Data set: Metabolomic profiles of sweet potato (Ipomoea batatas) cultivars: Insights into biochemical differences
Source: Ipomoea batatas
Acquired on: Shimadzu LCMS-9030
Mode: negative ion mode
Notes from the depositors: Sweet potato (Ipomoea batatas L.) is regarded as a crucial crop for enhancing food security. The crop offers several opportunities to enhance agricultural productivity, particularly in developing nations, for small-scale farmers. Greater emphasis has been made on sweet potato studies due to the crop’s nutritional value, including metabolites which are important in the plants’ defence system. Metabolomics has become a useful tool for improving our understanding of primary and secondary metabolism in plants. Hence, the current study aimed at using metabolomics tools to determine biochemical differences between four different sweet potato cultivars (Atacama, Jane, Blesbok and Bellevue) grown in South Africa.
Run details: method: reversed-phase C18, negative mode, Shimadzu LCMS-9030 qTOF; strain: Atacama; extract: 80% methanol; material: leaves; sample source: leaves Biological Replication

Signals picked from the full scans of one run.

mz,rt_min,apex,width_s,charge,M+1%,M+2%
721.150,6.34,1.1e3,1,-,-,-
789.173,6.34,4.0e3,5,-,-,-
723.520,6.34,1.7e3,3,-,-,-
718.402,6.34,1.4e3,2,-,-,-
783.311,6.34,1.6e3,3,-,-,-
545.297,6.34,1.4e3,3,-,-,-
721.220,6.35,1.6e3,1,-,-,-
792.176,6.35,1.1e3,4,-,-,-
718.336,6.35,1.1e3,3,-,-,-
781.324,6.35,2.5e3,16,-,-,-
723.571,6.35,1.4e3,12,-,-,-
875.301,6.35,1.2e3,11,-,-,-
718.230,6.35,1.2e3,4,-,-,-
780.329,6.36,2.9e3,16,-,-,-
351.218,6.36,1.4e3,6,-,-,-
676.171,6.36,1.2e3,3,-,-,-
807.981,6.36,1.2e3,2,-,-,-
857.341,6.37,3.5e3,16,-,-,-
676.219,6.37,1.6e3,1,-,-,-
575.164,6.37,1.4e3,16,-,-,-
809.244,6.37,1.5e3,2,-,-,-
713.235,6.37,1.2e3,4,-,-,-
675.998,6.37,1.2e3,3,-,-,-
771.289,6.37,1.1e3,17,-,-,-
721.276,6.37,2.6e3,2,-,-,-
778.289,6.37,2.6e3,16,-,-,-
397.048,6.37,1.9e3,2,-,-,-
723.971,6.37,1.7e3,4,-,-,-
719.352,6.37,1.4e3,2,-,-,-
712.176,6.37,1.2e3,3,-,-,-
724.104,6.37,1.1e3,5,-,-,-
724.131,6.38,1.3e3,3,-,-,-
715.854,6.38,1.1e3,1,-,-,-
721.771,6.38,1.1e3,6,-,-,-
870.423,6.38,1.1e3,11,-,-,-
675.191,6.38,2.3e3,2,-,-,-
721.222,6.38,1.8e3,3,-,-,-
723.764,6.39,1.8e3,3,2,98,-
724.522,6.39,1.5e3,4,-,-,-
721.070,6.39,1.3e3,2,-,-,-
